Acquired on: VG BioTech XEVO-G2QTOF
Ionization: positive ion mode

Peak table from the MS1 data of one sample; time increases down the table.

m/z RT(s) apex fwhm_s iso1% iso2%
378.346 660 4.6e2 1 - -
504.331 660 3.4e2 1 - -
554.466 660 8.0e2 2 - -
267.270 660 7.1e2 1 - -
465.374 660 7.0e2 1 - -
195.120 660 3.4e2 1 - -
438.381 660 6.6e2 1 - -
317.205 660 3.6e2 1 - -
592.394 660 3.4e2 0 - -
658.507 661 4.1e2 3 - -
538.170 661 3.4e2 2 - -
460.309 661 3.9e2 1 - -
504.338 661 3.7e2 1 - -
423.391 661 4.6e2 1 - -
337.274 661 4.4e2 1 - -
547.370 661 6.6e2 3 - -
557.095 661 6.5e2 3 - -
85.076 661 4.8e2 3 - -
548.369 661 4.0e2 0 - -
282.282 661 3.3e2 1 - -
263.238 661 7.4e2 2 - -
511.444 661 6.3e2 1 - -
445.306 661 4.6e2 3 - -
232.143 661 7.0e2 1 - -
267.271 661 5.3e2 1 - -
245.228 661 3.6e2 1 - -
431.291 662 5.2e2 1 33 -
717.567 662 4.6e2 1 - -
232.104 662 4.0e2 2 - -
538.164 662 3.7e2 1 - -
554.504 662 3.6e2 2 - -
570.465 662 5.8e2 2 - -
679.441 662 3.4e2 2 - -
716.572 662 8.0e2 1 - -
384.220 662 5.2e2 1 - -
559.088 662 4.6e2 1 - -
379.270 662 8.6e2 2 20 -
635.406 662 4.0e2 1 - -
460.321 662 3.3e2 1 - -
379.265 662 7.6e2 1 - -
175.076 662 5.7e2 2 - -
392.285 662 4.9e2 1 - -
338.343 662 4.4e2 2 - -
234.020 662 3.5e2 1 - -
279.098 662 7.5e2 1 - -
157.102 662 6.4e2 2 - -
181.124 662 4.2e2 1 - -
598.500 662 3.6e2 1 - -
203.105 662 7.7e2 1 - -
591.394 662 7.0e2 3 37 -
384.225 662 6.9e2 2 - -
537.166 662 5.5e2 1 - -
235.180 662 4.0e2 1 - -
635.415 663 6.2e2 1 - -
637.305 663 5.9e2 2 - -
289.172 663 4.1e2 1 - -
213.090 663 3.4e2 1 - -
717.587 663 4.5e2 1 31 -
554.461 663 8.9e2 1 19 -
554.519 663 5.4e2 3 - -
448.309 663 4.4e2 1 - -
526.448 663 3.5e2 1 - -
462.320 663 4.1e2 2 - -
392.278 663 6.1e2 2 - -
384.233 663 4.9e2 1 - -
279.086 663 4.1e2 1 - -
548.373 663 3.4e2 1 - -
554.455 663 5.6e2 1 30 -
130.075 663 4.7e2 2 - -
288.165 663 4.3e2 1 - -
557.096 663 8.3e2 3 54 63
526.420 663 5.8e2 1 37 -
570.482 663 3.3e2 1 - -
283.265 664 9.4e2 3 - -
615.404 664 7.2e2 2 - -
438.384 664 4.9e2 1 - -
538.167 664 4.6e2 1 - -
467.424 664 4.2e2 2 - -
171.145 664 3.6e2 1 - -
377.326 664 9.3e2 3 - -
754.532 664 7.3e2 3 - -
555.517 664 3.9e2 2 - -
408.293 664 5.9e2 1 - -
438.374 664 4.7e2 1 - -
423.391 664 4.1e2 1 - -
537.165 664 3.9e2 3 - -
448.317 664 3.5e2 1 - -
614.473 664 3.3e2 1 - -
421.344 664 7.7e2 1 - -
616.416 664 4.0e2 1 - -
379.265 664 4.4e2 1 - -
267.269 664 3.7e2 1 - -
504.342 664 3.6e2 1 - -
281.248 664 3.5e2 1 - -
558.103 664 3.4e2 1 - -
333.302 664 4.2e2 1 - -
465.369 664 4.0e2 1 - -
196.064 665 9.2e2 6 - -
717.571 665 5.9e2 2 - -
554.465 665 4.9e2 1 - -
167.088 665 4.1e2 1 - -
408.291 665 4.7e2 1 - -
85.076 665 4.3e2 3 - -
195.124 665 4.0e2 2 - -
487.317 665 3.7e2 2 - -
504.334 665 3.3e2 1 - -
328.268 665 6.1e2 1 - -
423.385 665 5.9e2 2 - -
371.256 665 4.2e2 1 - -
503.340 665 7.2e2 1 - -
635.422 665 4.4e2 2 - -
531.333 665 4.3e2 1 - -
255.231 665 8.7e2 1 - -
536.155 665 4.7e2 1 - -
536.166 665 7.0e2 1 33 -
399.247 665 6.0e2 1 25 -
405.323 665 5.9e2 2 - -
538.428 665 5.7e2 1 - -
445.294 665 3.9e2 2 - -
488.309 665 3.7e2 1 - -
449.343 665 3.4e2 1 - -
716.577 665 8.9e2 1 - -
186.102 665 5.7e2 0 - -
406.351 665 4.6e2 1 - -
615.412 665 4.0e2 1 - -
405.316 666 6.1e2 1 - -
547.375 666 3.9e2 2 - -
234.023 666 3.6e2 0 - -
102.127 666 7.4e2 2 - -
167.084 666 4.1e2 0 - -
466.377 666 3.9e2 1 - -
494.395 666 4.4e2 1 - -
408.298 666 3.8e2 1 - -
510.442 666 3.8e2 1 - -
526.427 666 3.6e2 1 - -
383.220 666 9.2e2 4 - -
536.173 666 3.4e2 1 - -
338.217 666 7.0e2 1 - -
399.255 666 6.1e2 1 - -
487.298 666 4.4e2 1 - -
170.097 666 4.0e2 5 - -
282.281 666 3.5e2 2 - -
554.521 666 5.1e2 1 - -
635.412 666 4.2e2 1 - -
146.984 666 4.1e2 1 - -
547.363 667 6.9e2 1 - -
570.462 667 5.9e2 2 - -
755.525 667 3.6e2 5 - -
378.261 667 8.4e2 3 - -
376.178 667 5.3e2 1 - -
101.070 667 5.1e2 3 - -
196.067 667 4.9e2 2 - -
131.085 667 4.2e2 2 - -
717.582 667 3.8e2 1 - -
157.101 667 5.2e2 2 - -
205.105 667 3.3e2 1 - -
716.547 667 3.3e2 1 - -
283.264 667 6.8e2 1 - -
190.956 667 6.8e2 1 - -
203.106 667 6.5e2 3 - -
599.404 667 5.9e2 1 - -
482.403 667 5.0e2 1 - -
171.152 667 3.9e2 1 - -
260.178 667 7.7e2 2 - -
264.146 667 5.4e2 1 - -
281.151 667 4.0e2 1 - -
234.026 667 3.5e2 1 - -
616.412 667 3.3e2 1 - -
591.377 667 4.2e2 1 - -
503.333 667 7.7e2 2 - -
526.434 667 4.2e2 1 - -
376.175 668 6.7e2 1 - -
381.239 668 3.2e2 1 - -
421.355 668 4.4e2 1 - -
377.332 668 5.4e2 1 - -
482.409 668 4.0e2 2 - -
288.169 668 3.4e2 1 - -
599.418 668 6.2e2 2 - -
503.337 668 7.5e2 1 29 24
415.283 668 5.7e2 1 - -
408.300 668 4.3e2 1 - -
423.386 668 3.3e2 1 - -
459.315 668 7.4e2 1 - -
196.063 668 5.7e2 1 - -
510.445 668 5.0e2 2 - -
467.411 668 3.7e2 1 - -
392.284 668 3.5e2 1 - -
459.307 668 7.8e2 1 - -
377.326 668 6.5e2 2 - -
207.117 668 5.1e2 2 - -
754.529 669 4.0e2 1 - -
661.231 669 3.5e2 1 - -
422.390 669 7.7e2 1 37 -
503.330 669 4.0e2 1 - -
1242.517 669 3.5e2 1 - -
547.358 669 3.4e2 1 - -
196.067 669 4.3e2 1 - -
1241.535 669 7.6e2 1 73 -
235.180 669 3.3e2 3 - -
235.150 670 5.3e2 1 - -
716.570 670 4.0e2 1 - -
146.981 670 7.5e2 8 - -
378.266 670 6.1e2 4 - -
104.107 670 4.1e2 1 - -
660.243 670 3.8e2 1 - -
271.278 670 3.4e2 1 - -
287.163 670 8.8e2 3 - -
337.214 670 8.6e2 2 - -
102.128 670 6.6e2 6 - -
263.140 670 5.3e2 1 - -
408.299 671 5.1e2 1 - -
383.225 671 4.3e2 1 - -
599.425 671 4.3e2 1 - -
235.186 671 3.2e2 1 - -
600.419 671 4.8e2 2 - -
147.933 671 9.1e2 1 - -
372.097 671 3.7e2 1 - -
231.137 671 3.6e2 1 - -
196.063 671 4.2e2 2 - -
260.181 671 3.8e2 1 - -
284.293 671 6.4e2 1 - -
600.429 671 4.4e2 2 - -
754.523 671 3.4e2 1 - -
401.213 671 3.3e2 1 - -
130.161 671 3.3e2 1 - -
283.292 671 7.9e2 1 - -
101.072 671 6.3e2 4 - -
231.102 671 6.1e2 4 - -
600.403 671 3.5e2 1 - -
234.019 671 3.3e2 1 - -
287.166 671 9.4e2 1 - -
171.148 671 4.4e2 2 - -
375.176 671 6.4e2 2 - -
85.076 671 4.8e2 1 - -
641.303 671 4.1e2 1 - -
223.063 671 3.2e2 1 - -
408.300 672 5.1e2 1 - -
170.098 672 3.6e2 2 - -
576.090 672 4.5e2 1 - -
381.236 672 4.3e2 1 - -
287.172 672 3.9e2 1 - -
401.189 672 9.2e2 1 - -
381.244 672 4.7e2 1 - -
547.358 672 4.3e2 1 30 -
392.293 672 4.1e2 1 - -
336.325 672 3.7e2 1 - -
235.180 672 3.7e2 3 - -
383.221 672 4.9e2 1 - -
265.254 672 4.2e2 1 - -
354.338 672 3.4e2 2 - -
287.165 673 5.7e2 1 - -
616.409 673 4.0e2 2 - -
591.390 673 3.3e2 2 - -
615.400 673 5.7e2 3 - -
503.331 673 3.3e2 3 - -
615.407 673 5.5e2 3 - -
661.403 673 3.6e2 1 - -
401.201 673 6.8e2 1 - -
661.417 673 3.2e2 1 - -
185.094 673 6.6e2 2 - -
632.218 673 3.9e2 1 - -
624.263 673 3.9e2 1 - -
607.259 673 3.6e2 1 - -
609.269 673 6.1e2 1 - -
466.408 673 5.3e2 2 - -
657.242 673 4.0e2 1 - -
378.262 673 3.8e2 1 - -
503.337 673 3.2e2 1 - -
596.279 674 5.6e2 1 - -
171.149 674 5.0e2 1 - -
657.257 674 6.6e2 1 34 -
641.265 674 6.4e2 1 - -
408.300 674 3.3e2 1 - -
625.267 674 6.1e2 1 - -
381.244 674 5.2e2 1 - -
615.415 674 5.1e2 1 - -
1185.543 674 4.1e2 1 - -
313.270 674 4.0e2 1 - -
609.259 674 3.5e2 2 63 -
375.175 674 4.1e2 1 - -
401.191 674 6.1e2 1 - -
459.315 674 3.2e2 1 - -
591.270 674 3.2e2 1 - -
632.244 675 7.3e2 1 - -
503.342 675 4.0e2 1 - -
104.106 675 3.6e2 3 - -
102.128 675 6.8e2 6 - -
595.291 675 7.3e2 1 - -
825.528 675 3.9e2 1 - -
185.097 676 4.4e2 0 - -
234.017 676 3.4e2 1 - -
222.848 676 3.8e2 1 - -
171.149 676 3.4e2 1 - -
503.332 676 3.5e2 2 - -
375.172 677 5.1e2 3 - -
171.146 677 3.9e2 1 - -
635.415 677 3.4e2 1 - -
240.271 677 5.4e2 1 - -
222.851 677 3.8e2 2 - -
693.445 677 5.3e2 2 - -
649.432 677 8.1e2 2 - -
188.954 677 5.0e2 1 - -
378.265 677 4.1e2 1 - -
240.272 677 4.0e2 1 - -
101.071 677 4.5e2 3 - -
584.473 677 5.4e2 2 - -
628.497 677 3.9e2 1 - -
479.272 677 3.3e2 1 - -
479.289 678 4.5e2 1 - -
615.397 678 3.3e2 1 - -
649.423 678 7.3e2 1 - -
693.457 678 5.9e2 1 - -
503.338 678 4.1e2 1 - -
540.453 678 4.7e2 2 - -
196.065 678 3.7e2 1 - -
466.408 678 3.5e2 3 - -
661.410 678 7.5e2 2 51 -
146.981 678 5.0e2 2 - -
381.244 678 4.8e2 3 - -
181.124 678 4.6e2 2 - -
400.197 678 8.2e2 3 - -
479.281 678 8.0e2 2 39 -
271.273 679 3.9e2 1 - -
351.265 679 3.7e2 1 - -
612.504 679 3.6e2 1 - -
299.197 679 3.4e2 1 - -
503.341 679 3.9e2 0 - -
185.094 679 3.5e2 1 - -
524.445 679 9.0e2 1 - -
662.431 679 3.3e2 2 - -
568.487 679 4.9e2 1 - -
422.303 679 4.4e2 1 - -
569.481 679 3.8e2 0 - -
481.428 679 6.9e2 1 - -
605.397 679 4.8e2 1 - -
540.442 679 4.6e2 2 - -
339.347 679 4.1e2 2 - -
593.285 680 8.5e2 1 - -
392.377 680 4.2e2 1 - -
435.366 680 7.3e2 2 - -
518.349 680 4.5e2 1 46 -
474.319 680 3.4e2 1 - -
88.076 680 3.3e2 1 - -
452.398 680 5.7e2 2 - -
525.460 680 5.1e2 1 - -
600.428 680 3.7e2 1 - -
547.364 680 3.3e2 1 - -
171.150 680 4.2e2 4 - -
401.197 680 3.3e2 1 - -
259.166 680 6.8e2 2 - -
510.360 680 3.4e2 1 - -
347.317 681 6.4e2 2 - -
400.199 681 5.8e2 1 - -
362.237 681 3.8e2 1 - -
104.108 681 3.5e2 2 - -
101.071 681 4.6e2 1 - -
146.981 681 5.0e2 2 - -
422.303 681 8.7e2 2 - -
362.241 681 3.7e2 1 - -
259.171 681 7.4e2 6 - -
407.297 681 9.3e2 4 - -
400.205 681 3.8e2 1 - -
170.095 682 3.3e2 1 - -
401.199 682 4.2e2 1 - -
400.196 682 7.1e2 1 - -
171.148 682 3.8e2 1 - -
104.107 682 3.5e2 1 - -
338.350 682 4.5e2 1 - -
503.326 683 3.5e2 1 - -
600.404 683 4.7e2 1 - -
503.332 683 3.3e2 1 - -
599.425 683 5.2e2 1 - -
338.342 683 8.1e2 1 - -
479.286 683 3.4e2 1 - -
338.336 683 5.9e2 2 - -
479.276 683 5.1e2 1 - -
381.239 683 4.6e2 1 - -
615.406 683 3.3e2 1 - -
600.397 684 5.5e2 1 - -
104.107 684 4.1e2 1 - -
459.308 684 3.2e2 1 - -
661.411 684 5.3e2 2 - -
85.077 684 4.3e2 2 - -
401.198 684 4.0e2 1 - -
185.095 684 3.5e2 0 - -
181.124 684 5.1e2 0 - -
615.398 684 4.5e2 1 49 -
480.284 684 3.3e2 0 - -
400.194 684 6.0e2 6 - -
479.278 684 4.6e2 1 - -
381.242 684 3.6e2 1 - -
299.198 684 3.3e2 2 - -
407.294 685 8.4e2 1 18 -
615.411 685 5.1e2 3 49 -
171.151 685 4.0e2 1 - -
566.467 685 4.0e2 1 - -
280.100 685 3.5e2 2 - -
338.341 685 7.1e2 3 - -
600.417 685 6.2e2 2 - -
503.332 685 4.1e2 3 - -
